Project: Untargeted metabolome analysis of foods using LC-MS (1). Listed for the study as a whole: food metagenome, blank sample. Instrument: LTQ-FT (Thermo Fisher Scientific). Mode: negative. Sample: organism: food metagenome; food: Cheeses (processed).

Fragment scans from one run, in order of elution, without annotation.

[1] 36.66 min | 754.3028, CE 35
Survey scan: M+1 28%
strong (>30%): 527.3261 528.3785 656.3976 657.3591
medium (5-30%): 369.2551 370.3767 417.3112 418.4438 497.3378 498.3455
weak (<5%): 256.2078 329.2501 330.3075 467.3594 509.3047 510.4433 626.3631 627.5098 724.4853 736.4059 737.3992

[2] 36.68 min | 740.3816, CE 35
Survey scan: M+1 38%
strong (>30%): 544.3710 611.4240 722.4039
medium (5-30%): 340.3304 397.3266 398.3243 415.3028 469.3411 526.3200 545.4561 593.3791 594.4610 612.4545 723.4656
weak (<5%): 416.2558 470.4443 527.4919 549.4608

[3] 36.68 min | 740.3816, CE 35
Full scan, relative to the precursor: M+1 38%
strong (>30%): 544.3932 545.3862 612.4608 723.4145
medium (5-30%): 340.3768 341.3021 397.3388 398.3560 415.3655 416.3593 469.3613 470.3895 527.3796 546.4057 593.4390 594.4317 595.3865 611.4419 613.5311 724.5191
weak (<5%): 399.3372 526.4275

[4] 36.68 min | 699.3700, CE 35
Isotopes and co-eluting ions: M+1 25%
strong (>30%): 355.3201 471.4066 568.3675 681.6271 682.4252
medium (5-30%): 224.0451 338.2550 373.3041 453.3519 680.8555
weak (<5%): 228.2626 242.2219 325.2572 356.3088 470.3500 552.4232 637.3679

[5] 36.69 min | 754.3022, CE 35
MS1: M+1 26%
strong (>30%): 527.3027 528.4023 656.3579 657.4030
medium (5-30%): 369.3306 370.3362 417.3866 418.4224 467.4352 497.2924 498.3405 509.2943 626.4136
weak (<5%): 256.1272 330.3091 339.3391 368.6549 468.3197 510.2932 625.4039 627.4916 724.4734

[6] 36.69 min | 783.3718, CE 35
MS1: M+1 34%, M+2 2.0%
strong (>30%): 415.2597 481.3161 526.2947 765.3846
medium (5-30%): 416.3342 469.2772 470.3494 482.3729 527.3167 544.2924 664.4191 665.4918 708.3952 709.3699 766.3526
weak (<5%): 413.2416 545.4081 721.4309

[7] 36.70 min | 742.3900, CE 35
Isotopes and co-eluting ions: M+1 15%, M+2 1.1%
strong (>30%): 544.3558 545.3766 546.4533 612.4203 613.4418 723.4385 724.4328
medium (5-30%): 340.2925 341.2069 398.2757 399.3447 415.3055 416.4005 417.3636 470.3087 471.3177 527.5585 528.4667 593.3127 594.4137 595.4496 611.3646

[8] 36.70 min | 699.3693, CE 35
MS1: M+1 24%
strong (>30%): 355.2115 568.3463 681.4091 682.3854
medium (5-30%): 224.1250 342.3658 471.4072
weak (<5%): 228.0840 242.0637 325.1389 338.1894 373.1558 453.2305 470.4177 680.2243

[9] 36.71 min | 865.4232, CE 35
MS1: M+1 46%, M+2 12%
strong (>30%): 848.4009 849.4398
medium (5-30%): 720.4973
weak (<5%): 640.4976 719.5801 721.5228

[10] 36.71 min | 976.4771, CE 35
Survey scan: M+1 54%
strong (>30%): 928.5074 941.4990 958.5167 959.5105
medium (5-30%): 560.4183 630.4047 762.4837 763.4971 861.5349 862.4934 911.5065 914.6215 915.5020 929.4717 933.6824 934.4980 935.4373 940.5965 942.5323 946.5366 947.5961 960.4388

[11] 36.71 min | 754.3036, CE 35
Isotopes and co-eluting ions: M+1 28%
strong (>30%): 527.2618 528.3850 656.3414 657.3817
medium (5-30%): 369.2482 370.3994 417.2995 418.2708 497.3101 498.3328 509.2950 724.4874
weak (<5%): 330.3671 339.1539 510.3207 626.3905 627.3785 725.5146 736.2968 737.3345

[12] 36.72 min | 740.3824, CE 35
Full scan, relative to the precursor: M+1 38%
strong (>30%): 544.3859 545.3741 546.4197 612.4436 613.4329 723.4645 724.5423
medium (5-30%): 340.2746 341.3001 398.2917 399.3439 415.3795 416.3031 417.3319 469.3295 470.4169 527.3179 528.4373 593.3701 594.3666 595.3679 611.6063

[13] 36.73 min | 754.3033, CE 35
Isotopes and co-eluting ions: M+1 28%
strong (>30%): 497.2957 527.2927 656.3784
medium (5-30%): 369.3256 417.4119 509.3966
weak (<5%): 467.4476 626.5526 724.5386 736.4153

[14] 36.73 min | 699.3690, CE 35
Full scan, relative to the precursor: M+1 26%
strong (>30%): 355.1885 568.2676 681.4550 682.4166
medium (5-30%): 224.1611 373.2822 471.3466
weak (<5%): 226.9635 228.2619 242.0960 325.1463 337.3541 338.3076 342.2353 356.1370 453.1827 470.3307 680.5043

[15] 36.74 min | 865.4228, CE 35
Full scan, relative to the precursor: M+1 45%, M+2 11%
strong (>30%): 848.4128
medium (5-30%): 720.4883 849.3862
weak (<5%): 640.5018 719.7630 721.4893

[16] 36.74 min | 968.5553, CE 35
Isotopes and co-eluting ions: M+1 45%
strong (>30%): 624.4435
medium (5-30%): 496.4655 582.4957 642.3820 722.5035 812.5761 926.5665 950.5081 951.5388
weak (<5%): 454.4369 468.3497 479.4458 513.4722 568.4102 607.4807 704.4398 739.5322 839.5070 869.4236 908.5362

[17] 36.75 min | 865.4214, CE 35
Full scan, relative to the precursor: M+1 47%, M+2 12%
strong (>30%): 848.4235 849.4313
medium (5-30%): 720.4962 721.4362
weak (<5%): 640.5659 719.4576

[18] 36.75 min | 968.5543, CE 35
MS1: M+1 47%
strong (>30%): 624.4317 951.5410
medium (5-30%): 496.4578 582.5041 642.4476 812.5489 926.5460 950.6966
weak (<5%): 399.4503 436.3162 468.3792 479.3300 513.3547 607.4874 704.2928 721.6989 722.5432 739.5757 794.4171 908.4687 909.6006 933.3946

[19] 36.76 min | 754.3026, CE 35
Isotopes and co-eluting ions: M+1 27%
strong (>30%): 497.3414 527.3795 656.3680
medium (5-30%): 369.2853 417.3203 509.3812 724.5103 736.3728
weak (<5%): 467.3966 626.4716 638.5063 706.5004

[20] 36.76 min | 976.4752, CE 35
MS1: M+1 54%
strong (>30%): 928.4931 941.5137 958.5308 959.4774
medium (5-30%): 560.4243 561.4124 630.4429 762.4716 763.5529 861.5702 862.5594 911.5290 914.5638 915.5460 929.4916 933.5242 934.5224 940.6436 942.5113 946.4958 947.5173 960.4687

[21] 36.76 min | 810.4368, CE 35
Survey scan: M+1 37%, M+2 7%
strong (>30%): 339.2536 792.5230
medium (5-30%): 436.3102 454.2866 483.4059 600.4803 695.4684 787.8365 793.4771
weak (<5%): 321.2313 582.3979 583.3996 634.5639 678.3932 774.5307 775.4257 788.5139

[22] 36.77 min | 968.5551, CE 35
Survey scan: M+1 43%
strong (>30%): 624.4581
medium (5-30%): 496.4076 582.4934 642.4649 722.4745 812.5168 926.6575 950.5051 951.5519
weak (<5%): 436.2700 454.3372 468.4095 471.3836 479.4371 513.4037 607.4814 704.5179 739.5585 794.3430 908.3713

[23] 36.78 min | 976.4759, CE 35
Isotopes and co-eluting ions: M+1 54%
strong (>30%): 928.4963 941.4922 958.5080 959.4758
medium (5-30%): 560.4047 561.4621 630.3929 762.4822 861.5469 862.5298 910.5342 911.4864 914.5659 915.5137 929.5041 933.5640 934.5417 935.6290 942.5251 946.4849 947.5151 960.5245

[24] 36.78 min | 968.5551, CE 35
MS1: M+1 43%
strong (>30%): 624.4491 625.4586
medium (5-30%): 496.3850 497.4756 582.4059 583.4894 642.4281 643.5355 812.4667 813.5776 926.5826 927.6885 950.6321 951.5851 952.5276
weak (<5%): 468.3997 471.3970 479.4160 513.4314 607.4425 704.3594 722.5616

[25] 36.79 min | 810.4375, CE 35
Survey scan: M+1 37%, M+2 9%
strong (>30%): 339.2975 792.4849
medium (5-30%): 436.2379 454.3571 600.4597 695.4891 787.9767 793.5541
weak (<5%): 321.3666 483.4123 582.3812 583.4470 634.5661 677.4612 678.4490 774.6006

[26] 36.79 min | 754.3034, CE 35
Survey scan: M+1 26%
strong (>30%): 527.3702 656.3814
medium (5-30%): 369.3604 417.3517 497.2962 509.3107 724.4562 736.3607
weak (<5%): 329.3549 339.2436 467.3253 626.4991 706.4559

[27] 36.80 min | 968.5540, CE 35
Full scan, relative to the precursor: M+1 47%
strong (>30%): 624.4528 951.5505
medium (5-30%): 468.3882 496.3765 582.4531 625.5494 642.4681 812.5252 813.5090 926.5979 927.5270 950.5040 952.5128
weak (<5%): 479.4847 497.4481 513.5436 583.5799 607.3647 643.5412 722.4545 739.4606 794.4827

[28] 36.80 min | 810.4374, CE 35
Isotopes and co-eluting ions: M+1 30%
strong (>30%): 339.2610 792.4998
medium (5-30%): 436.2753 454.2873 582.4572 600.4425 695.4731 793.4474
weak (<5%): 321.3085 483.4188 565.3508 583.4816 634.4625 678.4028 774.4490 787.6415

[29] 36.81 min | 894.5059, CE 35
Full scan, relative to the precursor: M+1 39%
strong (>30%): 565.4375 662.5233
medium (5-30%): 679.4617 864.5181 876.5781 877.6364

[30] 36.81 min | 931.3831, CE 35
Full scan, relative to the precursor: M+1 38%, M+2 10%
strong (>30%): 833.4100
medium (5-30%): 789.4650
weak (<5%): 348.1752 538.2319 815.4700

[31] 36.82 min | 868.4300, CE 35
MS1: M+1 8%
strong (>30%): 849.4290 850.4819
medium (5-30%): 721.4943 722.4920
weak (<5%): 641.4503 720.4774

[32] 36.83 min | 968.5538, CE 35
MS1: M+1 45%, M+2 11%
strong (>30%): 624.4695 951.5582
medium (5-30%): 496.4311 582.4768 625.4914 642.4395 812.5456 813.5939 926.5117 927.5585 950.5836 952.5989
weak (<5%): 468.3782 479.4810 497.4086 513.4686 583.4701 643.5353 722.4094 723.4843 739.5430 794.4859

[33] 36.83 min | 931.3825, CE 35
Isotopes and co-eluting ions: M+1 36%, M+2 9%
strong (>30%): 833.3946
medium (5-30%): 789.4622
weak (<5%): 348.2385 392.2601 538.2855 815.3472

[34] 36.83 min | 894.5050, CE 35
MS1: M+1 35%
strong (>30%): 565.4807 662.4799
medium (5-30%): 679.5526 876.5284 877.5356
weak (<5%): 864.6686

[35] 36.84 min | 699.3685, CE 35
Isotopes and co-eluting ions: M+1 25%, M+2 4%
strong (>30%): 355.1995 568.3467 682.4140 683.4758
medium (5-30%): 224.0933 356.2956 373.2724 471.3040 472.3548 569.3779 681.3965
weak (<5%): 225.1490 228.2090 242.2158 325.2616 338.3069 342.2664 453.2479 470.2612 551.3216 552.3478 664.3976

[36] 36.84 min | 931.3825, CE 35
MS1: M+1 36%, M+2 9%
strong (>30%): 833.5072 834.4289
medium (5-30%): 789.4833
weak (<5%): 348.2580 392.2728 538.3461 790.4470 815.4802

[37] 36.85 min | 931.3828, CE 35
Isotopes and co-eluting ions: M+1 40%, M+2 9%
strong (>30%): 833.4257
medium (5-30%): 789.4153
weak (<5%): 348.1738 392.1677 538.3458 815.4008

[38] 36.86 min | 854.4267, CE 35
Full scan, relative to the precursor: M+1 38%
strong (>30%): 707.3862 725.4808 836.4232
medium (5-30%): 340.2849 469.3779 512.3696 641.5278 663.5534 708.5409 837.4728
weak (<5%): 384.3600 494.3319 740.5536 819.4172

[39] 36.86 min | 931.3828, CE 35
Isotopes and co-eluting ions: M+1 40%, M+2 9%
strong (>30%): 833.4468 834.4174
medium (5-30%): 789.4660
weak (<5%): 348.2526 392.2604 538.2736 790.4863 815.4806 816.4298

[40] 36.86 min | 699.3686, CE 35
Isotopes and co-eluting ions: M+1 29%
strong (>30%): 355.2230 568.3474 681.3919 682.4302
medium (5-30%): 224.0792 356.2175 373.3224 471.3785 472.4203 569.4502 683.3621
weak (<5%): 225.1057 228.2639 242.1871 325.3693 338.2941 342.3286 453.3127 470.4222 551.4075 552.3616 664.4647

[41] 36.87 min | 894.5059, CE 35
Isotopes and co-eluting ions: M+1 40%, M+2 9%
strong (>30%): 565.4534 662.4858
medium (5-30%): 679.5732 864.6534 876.5399 877.5397

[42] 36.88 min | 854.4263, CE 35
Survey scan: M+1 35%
strong (>30%): 725.4791 836.4550
medium (5-30%): 340.3415 469.3618 512.4382 641.3790 663.5649 707.4178 708.4651 837.4625
weak (<5%): 366.3570 384.2340 494.4157 740.4557 819.5479

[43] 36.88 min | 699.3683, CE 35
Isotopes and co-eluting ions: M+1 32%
strong (>30%): 355.2084 568.3252 682.3842 683.4262
medium (5-30%): 224.0600 356.2938 373.2451 471.2938 472.3480 569.3334 681.3904
weak (<5%): 225.0984 228.1979 242.1925 325.2236 338.2412 342.2432 453.1971 470.3599 552.3334 664.5521 665.4494

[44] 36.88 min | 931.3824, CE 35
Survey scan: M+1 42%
strong (>30%): 833.4446 834.4665
medium (5-30%): 789.5273
weak (<5%): 348.2108 392.2487 538.3275 790.5705 815.4944

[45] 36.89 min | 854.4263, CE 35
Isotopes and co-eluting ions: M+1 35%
strong (>30%): 725.5191 726.5174 836.4628 837.4214
medium (5-30%): 340.2570 469.3604 512.3821 641.4399 707.4523 708.4727 757.4991 838.5352
weak (<5%): 366.3019 384.3454 470.4208 494.3755 513.4680 642.5619 663.4839 664.4706 709.5438 713.3336

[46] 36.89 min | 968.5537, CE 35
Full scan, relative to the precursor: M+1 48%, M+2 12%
strong (>30%): 624.5078 625.4947 927.5013 952.5236
medium (5-30%): 496.4371 497.4633 582.5048 583.4985 626.4487 642.5033 643.4660 723.4426 740.4670 812.6691 813.5580 814.5368 928.6133 951.5815 953.6375
weak (<5%): 468.3070 608.3738 722.3430

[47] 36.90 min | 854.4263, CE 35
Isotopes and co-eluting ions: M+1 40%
strong (>30%): 707.4093 725.4481 836.4270
medium (5-30%): 340.2196 384.3375 469.3091 512.4345 641.4366 663.5289 708.5372 837.4409
weak (<5%): 366.1471 494.4725 740.6591 819.4599

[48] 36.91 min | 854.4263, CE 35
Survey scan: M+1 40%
strong (>30%): 725.4656 726.4493 836.4733 837.4704
medium (5-30%): 340.2574 469.2834 512.3527 641.3958 707.4263 708.4325 757.5673 838.6198
weak (<5%): 384.3036 470.4152 494.3877 513.3436 642.4354 663.4417 664.5380 709.4357 713.5042 740.5641

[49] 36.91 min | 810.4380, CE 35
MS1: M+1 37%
strong (>30%): 792.4866 793.4575
medium (5-30%): 339.2812 340.3256 436.2665 454.3133 455.3388 583.3926 600.3898 601.3997 695.4715 696.4789 794.5403
weak (<5%): 437.1881 483.3672 565.4158 582.4221 634.4777 678.4800 774.4837 775.5690 788.4186

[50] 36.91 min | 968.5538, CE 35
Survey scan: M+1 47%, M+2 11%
strong (>30%): 624.4719 625.4419 927.6077 952.5466
medium (5-30%): 496.4278 497.4235 583.4493 626.4949 642.4792 643.4337 723.4537 812.8058 813.5214 814.5379 928.5421 951.5839 953.5921
weak (<5%): 582.4807 722.3874 740.3988 795.4304 934.4155

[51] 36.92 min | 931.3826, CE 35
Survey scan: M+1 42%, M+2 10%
strong (>30%): 834.5038 835.4356
medium (5-30%): 790.4722 833.8585
weak (<5%): 791.4826 816.4045 914.3427

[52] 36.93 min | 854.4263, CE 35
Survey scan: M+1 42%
strong (>30%): 707.3853 725.4911 726.4570 836.4888 837.4803
medium (5-30%): 340.3582 469.3989 512.3366 641.4280 663.5069 708.4457 838.5624
weak (<5%): 341.3342 384.3357 494.4495 513.3576 642.4075 664.7151 709.5144 740.4229 757.4749

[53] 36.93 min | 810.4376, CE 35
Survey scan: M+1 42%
strong (>30%): 792.4804 793.4625
medium (5-30%): 339.3051 340.2477 436.2499 454.3520 455.4050 583.4697 600.4073 695.4969 696.4898 794.3676
weak (<5%): 321.3467 437.2779 483.4653 582.3538 601.4877 634.6358 678.4764 774.4532 775.4449 788.6608

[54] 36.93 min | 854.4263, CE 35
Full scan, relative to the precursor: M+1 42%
strong (>30%): 726.5072 837.4554 838.4742
medium (5-30%): 340.2842 470.3359 512.3555 513.3568 642.4023 664.4794 707.5272 708.4101 709.4059 725.5926 727.4628 839.4638
weak (<5%): 341.3399 384.3234 469.3737 495.3134 641.4184 741.5394 757.4280

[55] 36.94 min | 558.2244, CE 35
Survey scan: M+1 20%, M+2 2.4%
strong (>30%): 514.3000
medium (5-30%): 470.2589
weak (<5%): 350.2230 429.3461 540.1622

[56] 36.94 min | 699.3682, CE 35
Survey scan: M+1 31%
strong (>30%): 569.3318 682.5102 683.4068 684.4387
medium (5-30%): 224.1012 225.1010 355.2210 356.2520 357.2054 454.4395 471.3368 472.3823 473.4362 568.3320 570.3160
weak (<5%): 226.1533 242.1560 325.1314 343.2377 373.2520 374.1336 453.3397

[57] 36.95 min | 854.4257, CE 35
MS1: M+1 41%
strong (>30%): 726.4696 837.4469 838.4681
medium (5-30%): 340.2928 341.3310 469.3838 470.3826 512.4004 513.3574 642.4291 664.4910 707.5471 708.4319 709.4554 725.6200 727.4459 839.5845
weak (<5%): 384.3067 385.4247 495.4410 741.3679 757.3759

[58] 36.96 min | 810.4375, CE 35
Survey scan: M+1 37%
strong (>30%): 339.2503 792.4952 793.4527
medium (5-30%): 340.2820 436.2460 454.2960 455.2806 582.4078 583.3962 600.3677 695.4523 696.5272 794.5596
weak (<5%): 321.3289 337.3351 437.1876 472.4081 483.4099 601.4320 678.4746 774.4544 788.3108

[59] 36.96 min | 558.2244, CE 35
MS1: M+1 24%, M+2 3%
strong (>30%): 514.2432
medium (5-30%): 470.2679 513.6064
weak (<5%): 429.3872 540.2505

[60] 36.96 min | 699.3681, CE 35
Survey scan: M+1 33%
strong (>30%): 356.3174 569.3218 683.3893 684.4557
medium (5-30%): 223.9994 225.1388 228.2714 355.2148 357.3024 471.2890 472.3558 473.4345 568.2468 570.4008 682.3430
weak (<5%): 325.2875 326.1884 338.1417 342.3212 373.3780 374.1200 454.2958

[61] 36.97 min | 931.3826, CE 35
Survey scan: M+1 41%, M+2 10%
strong (>30%): 834.4349 835.4662
medium (5-30%): 790.5056
weak (<5%): 348.1738 791.5525 816.4724 817.4218

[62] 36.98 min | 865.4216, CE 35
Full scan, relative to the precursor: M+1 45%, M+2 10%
strong (>30%): 847.4462
medium (5-30%): 719.4528
weak (<5%): 639.4973

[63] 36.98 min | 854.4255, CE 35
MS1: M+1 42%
strong (>30%): 708.3932 726.4772 837.4435 838.4591
medium (5-30%): 340.2234 469.3174 470.2719 512.3182 513.3776 642.4510 707.4315 709.4778 725.6270 727.4753 839.5209
weak (<5%): 341.3307 384.3224 664.5417 692.5411 741.5078 757.4174 758.4617
